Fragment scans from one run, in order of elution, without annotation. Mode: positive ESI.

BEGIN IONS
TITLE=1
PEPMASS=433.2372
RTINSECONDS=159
84.0730 1
85.0247 2
144.1008 3
156.0731 1
167.0748 1
169.1320 2
183.1103 2
184.0397 2
189.1601 1
221.1274 2
238.1373 2
239.1520 2
241.1084 2
253.1434 12
254.1450 4
277.1585 1
282.0523 1
298.1941 2
309.1464 2
415.1796 2
416.1546 2
433.2367 100
END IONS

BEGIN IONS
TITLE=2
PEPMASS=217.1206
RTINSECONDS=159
76.0140 15
81.0651 19
85.0228 100
86.9840 85
87.9893 12
88.9798 15
99.0370 13
104.9962 87
107.9973 9
109.0611 51
117.0654 27
132.0818 24
144.1025 19
145.0496 10
146.0935 36
162.1097 60
163.1118 13
173.1149 14
188.1125 18
201.0929 15
204.1249 16
208.0819 9
END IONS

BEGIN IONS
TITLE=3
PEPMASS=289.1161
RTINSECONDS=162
83.0437 9
121.0337 10
131.0650 11
131.0820 11
132.0884 9
147.0786 11
161.0963 9
162.0455 7
171.1171 7
201.0868 14
215.1245 8
218.1232 7
219.1364 8
245.1496 11
252.1270 9
253.1159 10
253.1430 12
272.1185 10
285.0927 11
287.1483 27
287.1917 11
289.1137 100
END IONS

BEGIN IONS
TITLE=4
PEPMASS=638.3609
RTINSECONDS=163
184.0395 12
214.0828 17
232.0904 24
285.1530 11
303.1517 7
313.1516 10
331.1315 7
331.1614 27
332.1604 9
416.2413 10
486.3036 8
543.3265 16
544.3224 7
571.8109 8
584.3457 7
584.6729 7
613.3672 12
613.8694 8
628.8267 11
629.3374 9
632.6952 10
638.3603 100
END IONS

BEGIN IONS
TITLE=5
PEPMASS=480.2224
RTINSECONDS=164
137.0567 100
138.0572 7
151.1034 6
168.1038 3
168.1361 54
169.1409 8
180.1017 3
180.1406 6
183.0624 3
189.0883 3
208.1012 2
221.0898 3
248.1252 3
249.1083 6
250.1159 3
267.1247 13
268.1240 3
304.1910 39
305.1091 3
305.1917 6
307.1141 7
464.4637 3
END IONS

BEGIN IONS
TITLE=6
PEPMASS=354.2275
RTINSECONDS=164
85.0211 7
121.0962 3
133.0951 9
137.0569 12
150.0956 4
165.1228 3
167.1041 3
175.1106 3
193.0802 4
193.1088 3
205.0022 4
233.0781 3
246.0618 5
259.1275 3
277.1404 4
301.1443 4
308.1567 4
322.1041 5
335.1478 3
352.2018 4
352.2302 4
354.2275 100
END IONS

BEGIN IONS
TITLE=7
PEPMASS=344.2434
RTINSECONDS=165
85.0226 8
95.0845 2
121.0976 4
123.0930 3
123.1093 3
135.1130 4
137.1246 2
139.1102 4
144.1003 6
147.1142 4
153.1240 2
163.0757 5
163.1104 4
169.1182 2
182.1219 2
183.1137 2
198.0582 3
267.1619 6
269.1399 2
327.1274 2
342.2279 53
344.2434 100
END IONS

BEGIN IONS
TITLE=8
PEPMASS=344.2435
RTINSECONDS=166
85.0205 8
86.0909 5
123.1137 7
135.1135 6
139.1100 8
148.1200 5
151.1073 5
153.1301 7
155.1169 5
163.0689 4
163.1100 5
169.1245 7
183.1120 17
198.1156 6
199.1799 8
212.1176 5
227.1749 5
233.1330 5
267.1583 8
296.1911 5
342.2287 46
344.2437 100
END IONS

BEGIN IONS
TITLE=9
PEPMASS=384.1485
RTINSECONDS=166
107.0811 5
109.0598 3
133.0979 25
137.0564 84
138.0636 6
151.1088 17
154.0953 3
168.1352 42
169.1404 5
189.1106 5
191.1430 14
199.0175 4
208.1286 3
209.1206 4
209.1507 6
211.1293 3
232.0237 4
279.1285 4
304.1894 9
328.0861 4
362.9119 3
384.1480 100
END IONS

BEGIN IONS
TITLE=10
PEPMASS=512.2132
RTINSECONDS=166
137.0565 100
137.0944 3
138.0597 11
147.0824 3
154.1240 5
155.1080 7
165.0970 3
182.1142 7
183.1069 4
200.1275 43
201.1249 4
212.1256 21
265.1045 5
267.1205 4
290.1753 24
291.1180 4
291.1788 7
318.1661 11
333.1315 6
336.1813 82
337.1806 22
338.1825 4
END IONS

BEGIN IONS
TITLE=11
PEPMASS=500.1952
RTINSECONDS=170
122.0225 17
165.0910 8
193.0862 6
197.0802 9
223.0644 6
229.1371 7
235.1288 7
253.1512 10
287.2015 10
293.0910 7
293.1349 14
297.1456 11
323.1116 8
323.1470 8
323.2002 6
343.1548 29
344.1523 8
361.1651 100
363.1736 12
379.1742 26
465.1712 7
500.1949 49
END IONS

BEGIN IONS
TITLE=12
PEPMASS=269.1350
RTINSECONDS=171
84.0393 3
97.0955 3
101.0690 3
125.0931 8
130.0442 12
133.0957 4
145.0960 4
147.0780 19
165.1206 4
171.0014 5
206.1301 3
207.0977 7
208.1330 4
214.0008 3
221.1143 3
222.1109 4
233.1503 7
235.1312 5
236.0694 5
250.1104 4
253.1536 4
269.1357 100
END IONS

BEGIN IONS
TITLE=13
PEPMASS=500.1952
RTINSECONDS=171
81.0657 11
165.0860 13
177.0899 7
202.0983 8
203.1102 8
209.0807 9
230.0414 7
251.1166 10
261.1124 13
271.2046 9
275.0926 7
277.1414 8
291.1199 21
292.1227 12
293.1381 26
303.1314 8
315.1576 10
343.1512 36
361.1660 100
362.1724 18
379.1764 14
500.1945 54
END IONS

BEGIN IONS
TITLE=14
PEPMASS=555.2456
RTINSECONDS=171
180.1006 52
181.1035 4
233.0521 3
257.0938 4
296.0971 3
300.0990 6
303.1704 100
304.1711 19
337.1018 4
351.1343 6
353.1617 3
376.1226 4
379.2243 3
394.1376 23
395.1501 6
412.1499 61
413.1512 23
430.1637 9
519.2222 21
520.2278 4
537.2407 8
538.2432 4
END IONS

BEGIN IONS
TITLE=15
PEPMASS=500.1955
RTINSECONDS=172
122.0241 38
165.0886 20
227.1073 10
235.1365 11
247.0912 9
255.0999 8
277.1447 10
291.1196 25
293.0961 11
293.1392 10
294.1369 9
297.1437 8
315.1589 15
323.1895 10
325.1362 11
343.1546 23
361.1687 100
362.1677 20
379.1732 15
454.1865 9
482.1789 13
500.2001 57
END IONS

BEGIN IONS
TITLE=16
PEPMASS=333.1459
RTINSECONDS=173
120.0770 3
136.0723 2
149.0574 1
150.0888 13
151.0957 7
152.0876 15
153.0907 1
166.0290 2
168.0994 3
182.0616 35
183.0641 3
184.0594 2
285.1395 1
299.1596 2
300.1655 9
301.1676 2
333.1459 100
END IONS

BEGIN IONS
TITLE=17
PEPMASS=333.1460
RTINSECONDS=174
120.0773 2
136.0731 2
150.0887 11
151.0956 5
152.0877 12
153.0915 2
166.0301 2
168.1003 3
182.0618 33
183.0646 4
184.0593 2
299.1599 2
300.1655 9
301.1682 2
333.1463 100
END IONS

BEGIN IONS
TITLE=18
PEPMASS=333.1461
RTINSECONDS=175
120.0771 2
136.0717 1
149.0578 1
150.0885 8
151.0948 3
152.0879 9
153.0904 1
166.0282 1
168.1001 2
182.0618 27
183.0645 3
184.0587 1
299.1576 1
300.1656 7
301.1690 1
331.2252 1
333.1460 100
END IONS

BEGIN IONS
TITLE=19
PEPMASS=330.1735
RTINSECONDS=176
85.0230 32
125.0934 22
127.1077 38
133.0614 11
149.0575 100
150.0912 22
152.0887 31
171.1116 19
182.0623 73
193.1171 11
217.1191 50
253.1401 30
267.1026 11
269.1363 11
271.1495 19
283.1965 11
295.2032 13
296.2109 13
300.1692 15
313.1464 66
328.2131 91
330.1695 36
END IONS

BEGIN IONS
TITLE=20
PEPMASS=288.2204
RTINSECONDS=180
84.0761 4
85.0224 28
86.0140 4
86.0263 4
125.0920 4
133.0660 4
144.1020 4
160.1312 9
170.0405 4
173.1355 4
202.9845 4
211.1310 6
212.1284 4
213.1098 4
217.0847 4
227.1205 10
228.1326 6
229.1466 22
230.1353 6
266.9268 5
286.1970 30
288.2166 100
END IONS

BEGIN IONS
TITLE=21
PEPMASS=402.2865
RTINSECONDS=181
133.9660 2
153.0943 2
161.1291 9
175.1390 5
187.1096 2
194.1233 2
205.1673 2
223.1664 2
229.0817 3
239.1631 2
241.1461 3
269.9375 2
289.1541 2
325.1936 2
331.1845 2
338.6734 3
355.1011 3
363.0998 2
383.1955 3
390.4527 2
400.2696 43
402.2848 100
END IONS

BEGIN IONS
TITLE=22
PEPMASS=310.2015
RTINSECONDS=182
79.0477 1
81.0655 1
85.0233 20
86.0270 1
103.0344 1
105.0663 2
107.0811 1
121.0974 4
123.1120 1
131.0815 2
144.0988 2
149.0938 3
150.0985 1
157.0474 7
158.0506 1
249.1123 1
251.1269 13
252.1310 3
253.1432 1
308.1862 2
310.2016 100
END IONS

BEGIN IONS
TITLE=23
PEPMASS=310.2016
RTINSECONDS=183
81.0642 1
85.0232 21
86.0277 1
93.0650 1
103.0346 1
105.0648 1
107.0813 1
121.0982 4
131.0829 2
144.0995 3
149.0938 4
157.0473 8
158.0526 1
251.1277 13
252.1302 2
253.1398 1
308.1859 1
310.2015 100
END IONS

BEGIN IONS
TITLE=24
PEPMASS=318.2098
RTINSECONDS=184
85.0587 14
95.0810 25
97.0604 12
121.0973 24
131.0831 13
135.1157 15
145.0945 19
161.1317 15
163.1449 92
167.1094 12
177.1593 13
181.1192 11
187.1470 37
205.1590 63
206.1648 12
223.1703 99
241.1805 22
255.1431 12
273.1548 21
301.1812 87
302.1820 16
318.2122 100
END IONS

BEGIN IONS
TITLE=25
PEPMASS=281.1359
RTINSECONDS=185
109.0886 5
147.1080 6
149.1293 7
165.0884 13
182.0702 6
190.9805 5
193.0892 5
211.1631 6
219.1228 5
221.0957 5
234.9011 6
237.0540 5
238.9627 7
250.9997 6
259.9453 6
263.1659 5
264.0895 6
264.1288 7
265.1470 5
265.9753 5
272.2078 6
281.1375 100
END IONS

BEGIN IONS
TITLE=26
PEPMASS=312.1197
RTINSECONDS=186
85.0238 23
121.0971 4
144.0994 3
149.0939 7
251.1266 13
252.1313 3
310.2019 100
312.1207 13
END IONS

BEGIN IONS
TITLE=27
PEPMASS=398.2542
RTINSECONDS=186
125.0904 4
132.0761 5
135.0780 5
135.0981 4
193.1129 5
201.0801 3
219.1415 5
223.1466 3
223.1748 5
224.1052 3
245.1216 3
275.0712 4
277.1400 3
278.0782 4
320.1271 4
337.1013 15
338.1061 4
362.2643 5
363.1748 5
396.1864 3
396.2404 16
398.2562 100
END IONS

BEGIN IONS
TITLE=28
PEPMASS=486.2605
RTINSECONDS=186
142.0692 5
150.0883 6
178.0848 13
180.0807 6
196.0958 100
197.1050 7
253.1919 6
277.2070 6
289.2149 10
291.1693 10
303.1731 17
307.1809 5
307.2256 7
309.2119 7
310.1432 6
325.1599 5
360.1500 10
361.1754 26
388.0440 5
430.3059 5
484.2521 6
486.2615 11
END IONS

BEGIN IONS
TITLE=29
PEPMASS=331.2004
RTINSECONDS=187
85.0210 12
105.0276 7
149.0579 100
182.0632 10
192.0993 10
206.1109 20
207.0990 8
207.1263 16
208.1237 13
214.0896 11
216.0964 7
216.1221 7
222.0595 7
248.0573 10
273.1057 48
276.1191 9
289.1021 13
295.1395 24
301.0443 8
315.1733 9
316.1172 7
331.1983 39
END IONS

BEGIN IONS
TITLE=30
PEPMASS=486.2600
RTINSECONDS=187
141.0094 10
178.0822 14
196.0947 100
197.0945 10
219.1355 8
252.1278 8
271.2072 8
273.2175 11
289.1402 8
289.2313 7
291.1680 10
292.2050 8
295.2253 7
303.1719 18
310.2082 11
329.1757 7
343.1625 10
344.1752 8
361.1742 17
362.1801 8
465.1400 10
486.2654 19
END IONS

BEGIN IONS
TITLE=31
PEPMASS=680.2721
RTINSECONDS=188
206.1145 20
207.1326 7
208.1299 9
232.1315 4
244.1369 9
278.1241 20
279.1214 5
280.1192 4
291.1679 7
305.1243 4
310.2049 4
322.1098 24
329.1860 10
331.2013 100
332.2072 21
333.2024 3
365.1325 8
403.1910 5
447.1946 16
511.1948 7
555.1863 8
680.2745 5
END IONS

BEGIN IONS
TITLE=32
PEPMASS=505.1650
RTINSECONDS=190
149.0788 9
152.0854 16
255.2047 7
281.1462 11
285.1410 38
286.1436 7
291.2364 8
293.2124 6
297.2262 12
299.1591 11
300.1284 7
300.1649 100
301.1689 29
313.1643 6
315.2304 8
327.2138 42
328.2170 7
329.2323 21
331.1233 8
333.2404 12
503.2435 58
505.1653 87
END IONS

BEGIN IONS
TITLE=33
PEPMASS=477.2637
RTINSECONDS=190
130.0829 4
155.1422 6
175.0398 11
215.0678 5
228.1424 4
232.1303 7
239.1651 3
249.1877 4
255.1610 12
256.1650 4
265.1377 4
299.1820 3
300.1627 11
301.1584 5
302.1385 13
305.1697 4
310.1344 4
352.1173 3
376.1742 4
377.1768 4
475.2091 8
477.2646 100
END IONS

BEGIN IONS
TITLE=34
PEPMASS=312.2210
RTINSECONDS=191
85.0232 21
107.0783 3
109.0969 4
119.0442 1
121.0959 5
123.1107 1
133.0997 1
144.0990 5
149.0567 3
149.0954 2
151.1105 3
157.0430 1
169.1188 3
185.1147 2
189.0113 1
251.1286 6
252.1332 2
253.1441 15
253.1915 1
254.1483 2
310.2015 44
312.2173 100
END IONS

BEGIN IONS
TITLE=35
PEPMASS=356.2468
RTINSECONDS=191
79.0484 5
95.0431 5
105.0640 4
115.0607 9
133.1008 5
135.1123 5
151.1083 10
154.0567 5
180.1373 5
197.1592 6
203.1418 4
205.1467 5
255.0941 5
285.1588 6
299.1339 5
306.1186 5
311.1912 6
341.1736 5
354.0887 6
354.1654 5
354.2357 48
356.2441 100
END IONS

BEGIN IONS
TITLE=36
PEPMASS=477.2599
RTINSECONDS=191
164.1040 10
169.0572 5
175.0360 7
215.0712 7
245.1167 8
249.1817 13
251.1420 6
255.1541 11
262.2002 6
264.2104 6
265.1819 7
289.1316 6
299.1081 6
299.2353 6
300.1625 13
302.1360 8
304.1961 6
305.1738 9
352.1168 7
444.9919 5
475.2268 6
477.2654 100
END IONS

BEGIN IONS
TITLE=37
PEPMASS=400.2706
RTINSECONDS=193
124.0727 9
130.0525 9
131.0839 13
193.0490 8
197.1636 12
204.0996 8
216.0534 9
223.1653 8
224.1512 8
225.1828 8
259.8801 12
270.0812 10
276.1214 12
278.0465 10
334.9277 8
338.1155 9
362.1733 8
378.0083 11
383.1790 12
384.1182 8
385.1588 11
400.2678 100
END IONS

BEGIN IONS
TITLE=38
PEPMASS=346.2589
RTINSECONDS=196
85.0302 8
142.0735 6
145.0372 5
146.0585 6
180.0995 4
181.0938 4
187.0964 3
203.1085 4
208.0155 3
210.0423 4
216.8523 5
255.1001 5
269.1724 6
279.1234 6
286.1130 4
303.1674 13
309.1721 4
324.1374 5
327.2188 4
329.1762 5
344.1836 5
346.2603 100
END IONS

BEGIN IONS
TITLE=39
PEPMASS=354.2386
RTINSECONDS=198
83.0484 3
114.0627 67
149.0909 3
153.1207 5
163.0022 4
169.1205 3
182.1272 3
199.0201 31
217.0292 17
223.0193 5
233.1765 3
285.0409 4
293.2026 4
312.1281 7
317.1461 3
320.0456 3
330.1571 3
336.2260 6
337.2290 5
343.1694 5
352.2272 17
354.2383 100
END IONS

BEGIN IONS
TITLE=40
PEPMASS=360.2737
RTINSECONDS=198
81.0629 8
85.0271 6
93.0651 6
108.0750 4
137.0536 4
144.0924 4
147.1260 4
151.0400 6
155.1422 4
163.0730 8
163.1465 8
181.0050 4
181.1571 5
199.1703 5
213.1574 5
280.0864 5
283.2004 6
299.1967 5
316.1132 4
333.1610 5
358.2581 23
360.2759 100
END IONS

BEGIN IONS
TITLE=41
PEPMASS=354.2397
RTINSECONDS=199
87.0400 2
114.0628 54
135.1076 3
142.0760 2
142.0904 3
159.1115 3
182.1291 6
197.1486 3
199.0186 20
217.0343 7
223.1701 3
262.1138 3
276.2085 3
277.2175 3
312.2048 2
334.2161 3
336.2289 10
337.2321 3
343.1697 5
352.2220 3
352.2612 3
354.2403 100
END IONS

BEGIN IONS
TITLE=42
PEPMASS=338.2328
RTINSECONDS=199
85.0235 8
107.0074 1
109.0856 1
129.0729 1
135.1243 1
141.0158 1
144.0989 2
149.1289 4
157.0532 1
159.1041 1
177.1293 1
195.1354 2
196.1389 1
213.1093 1
216.1864 1
226.0748 1
277.1414 1
279.1585 18
280.1651 4
336.2223 5
336.2688 1
338.2332 100
END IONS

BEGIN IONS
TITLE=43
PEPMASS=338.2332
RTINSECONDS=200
85.0228 8
93.0661 1
109.1116 1
135.0794 1
135.1144 1
145.1019 1
149.1283 6
150.1361 1
157.0484 3
159.1138 1
177.1217 1
195.1422 1
257.2238 1
277.1390 1
279.1578 16
280.1638 4
336.2222 1
338.2332 100
END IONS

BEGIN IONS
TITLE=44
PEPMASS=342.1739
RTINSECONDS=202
81.0622 3
85.0218 13
119.0840 4
144.0988 4
145.0360 4
181.0647 10
199.0768 25
200.0630 2
203.1414 3
205.1367 3
208.1308 3
210.9571 3
219.1776 14
220.1764 4
221.1187 3
281.1145 3
283.0992 24
284.1042 12
285.1058 4
287.1742 5
323.1860 3
342.1738 100
END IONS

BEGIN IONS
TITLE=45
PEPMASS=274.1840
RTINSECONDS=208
81.0647 10
95.0797 9
119.0821 7
135.1129 14
137.1294 100
138.1307 12
147.1189 10
161.1307 41
162.1358 12
179.1407 69
180.1432 7
197.1523 11
199.1448 6
215.1808 9
255.2094 27
256.2134 6
257.1563 87
258.1588 14
259.1572 6
262.1117 7
271.1205 7
274.1827 19
END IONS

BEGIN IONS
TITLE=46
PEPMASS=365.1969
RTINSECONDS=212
143.1042 9
168.1526 17
180.0431 11
211.0643 9
221.0807 26
243.0997 14
244.9268 11
251.1301 15
257.0655 11
265.0395 9
277.1067 11
277.1393 26
279.1241 61
296.9846 10
297.1332 100
298.1376 16
309.1275 11
324.6605 11
331.1933 21
348.1957 10
349.1551 10
363.1738 16
END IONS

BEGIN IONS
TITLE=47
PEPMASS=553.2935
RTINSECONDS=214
85.0620 5
130.0844 10
156.9550 6
177.0929 7
185.1311 6
243.2045 6
279.2716 5
301.1399 5
301.1701 5
331.1873 9
358.7611 4
364.0257 4
379.1557 5
407.1275 6
411.2174 5
441.2422 5
449.1139 5
492.1944 5
535.2873 6
550.3361 5
551.2499 5
553.2939 100
END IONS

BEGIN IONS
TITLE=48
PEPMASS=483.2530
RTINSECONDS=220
111.1143 6
149.1200 5
162.1097 100
163.1180 11
172.8889 7
180.9976 5
199.1411 5
230.9287 6
255.2115 22
273.2190 29
289.2116 6
307.2105 5
340.0405 6
343.0501 6
347.2464 5
377.1534 10
408.6676 5
424.1816 41
432.2566 7
456.7857 6
457.1789 7
483.2535 39
END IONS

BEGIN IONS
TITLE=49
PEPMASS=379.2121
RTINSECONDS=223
112.0658 6
167.0286 10
187.0758 6
193.0774 8
216.0621 6
221.0798 63
235.0933 7
239.0910 71
240.0912 6
265.1362 11
266.1422 8
275.0894 6
275.1262 16
277.1429 31
278.1523 7
293.1407 82
311.1493 100
312.1514 16
323.1644 10
327.1625 6
345.1961 8
379.2165 7
END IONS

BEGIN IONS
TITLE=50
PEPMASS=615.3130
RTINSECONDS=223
186.0886 10
190.0431 8
202.0815 31
286.2620 8
311.1342 31
313.1535 100
314.1569 25
323.1383 11
325.1521 40
327.2711 8
337.1137 8
367.1657 11
384.3267 11
385.3287 12
415.1072 9
421.3592 8
448.9653 8
490.2291 19
513.0706 10
522.9063 8
613.3049 31
615.3093 89
END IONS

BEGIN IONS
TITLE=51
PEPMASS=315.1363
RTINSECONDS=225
149.0562 100
159.1249 6
165.1197 13
169.0623 9
180.0990 69
205.0335 9
210.0390 8
223.0540 8
229.0981 10
231.0365 7
232.9414 10
232.9739 6
233.0162 9
240.0371 6
241.0940 8
251.0011 7
259.1559 6
275.0047 17
277.2048 6
287.1456 5
297.1964 8
303.1684 7
END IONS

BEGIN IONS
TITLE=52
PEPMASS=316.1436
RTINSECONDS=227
138.0895 5
149.0570 100
159.0200 10
160.0219 7
177.0276 6
180.0970 17
212.9219 7
213.0064 13
222.0371 14
223.0538 7
232.9800 5
240.0534 15
250.9335 5
254.9511 7
256.2580 5
256.9814 7
257.0038 7
275.0027 8
281.1877 5
293.1072 5
303.1702 17
304.1815 5
END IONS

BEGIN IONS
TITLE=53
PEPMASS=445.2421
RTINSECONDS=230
181.0820 5
194.8320 5
221.0056 6
235.1577 5
236.8543 5
252.8371 4
261.1045 4
269.1471 10
269.2090 80
270.2112 13
271.0725 7
271.2111 8
282.9302 4
324.8905 4
331.1400 5
342.8692 4
358.9209 4
366.2005 7
383.0851 7
387.1730 4
415.1169 4
445.2409 100
END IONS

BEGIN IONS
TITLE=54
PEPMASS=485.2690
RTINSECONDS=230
107.0646 6
141.1638 5
162.1109 100
163.1161 10
177.1584 4
191.1853 4
247.2282 4
273.2671 4
281.0766 5
282.9257 5
296.1741 4
324.1571 4
327.2177 5
343.1898 6
355.0678 6
389.0887 5
400.6578 4
424.9225 4
426.1922 21
427.2110 7
482.2756 6
485.2698 59
END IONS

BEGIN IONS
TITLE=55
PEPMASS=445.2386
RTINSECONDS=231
83.0126 6
205.1980 8
211.0927 4
229.1597 5
231.1091 6
257.1722 5
264.8997 4
269.2108 64
270.1951 13
279.0831 5
285.2065 5
300.8812 4
303.1612 5
309.1201 6
325.2113 5
326.1890 9
341.2444 4
345.1328 4
388.9600 5
405.0361 5
421.1541 6
445.2408 100
END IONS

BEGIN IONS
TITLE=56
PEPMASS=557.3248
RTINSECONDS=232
121.0950 5
205.2010 8
274.1037 6
283.8954 5
335.2222 12
342.0314 6
342.8991 5
380.2851 9
385.1941 6
389.8502 6
407.7948 5
431.0284 7
443.0754 8
454.1874 5
455.8133 5
456.0128 7
499.0353 5
499.1761 6
500.0655 6
537.1676 6
555.3086 8
557.3278 100
END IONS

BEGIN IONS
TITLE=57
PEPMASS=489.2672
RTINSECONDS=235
80.9370 5
107.0799 3
171.9980 5
313.2359 94
313.7803 3
314.2025 3
314.2385 13
331.2341 3
347.1459 3
355.8737 3
357.0728 4
366.3973 3
366.8260 3
405.8874 3
420.8807 3
426.1701 4
427.1111 3
447.1310 4
448.7638 3
471.0982 3
483.1774 4
489.2697 100
END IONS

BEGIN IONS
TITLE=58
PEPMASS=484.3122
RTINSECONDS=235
89.0553 8
113.0193 7
133.0790 6
141.0103 9
151.0948 80
152.0912 7
266.2533 6
275.1195 7
291.2510 100
292.2457 6
292.3034 8
305.1073 7
309.1285 8
313.2264 17
339.1789 7
347.1762 7
423.1738 6
424.1821 8
433.1295 6
435.2480 7
437.1754 11
484.3126 9
END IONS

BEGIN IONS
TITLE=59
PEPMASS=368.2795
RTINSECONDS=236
84.9505 3
85.0234 10
144.0964 4
190.0829 3
190.1623 3
215.1669 4
235.1331 3
247.9486 4
250.8015 3
254.8358 3
256.0684 3
258.9525 3
273.2622 3
282.9448 3
294.0305 3
307.0315 2
309.2181 4
317.1140 4
330.2536 2
364.2281 3
366.1359 8
368.2797 100
END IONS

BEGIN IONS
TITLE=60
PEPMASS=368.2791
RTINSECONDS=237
87.0337 4
116.0682 5
123.0739 4
136.0070 6
137.0730 4
145.1045 4
158.9914 4
163.1520 6
171.1158 5
189.1621 7
230.0535 6
244.9167 3
264.9041 5
267.0490 4
298.1835 4
299.1276 5
302.9369 3
309.2096 11
365.1390 8
366.1198 4
366.1479 12
368.2807 100
END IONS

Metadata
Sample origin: Homo sapiens
Acquired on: maXis
Study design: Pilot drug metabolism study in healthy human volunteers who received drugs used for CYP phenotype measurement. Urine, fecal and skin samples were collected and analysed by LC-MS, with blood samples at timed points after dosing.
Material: urine
Clinical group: healthy
Project: DrugMetabolism
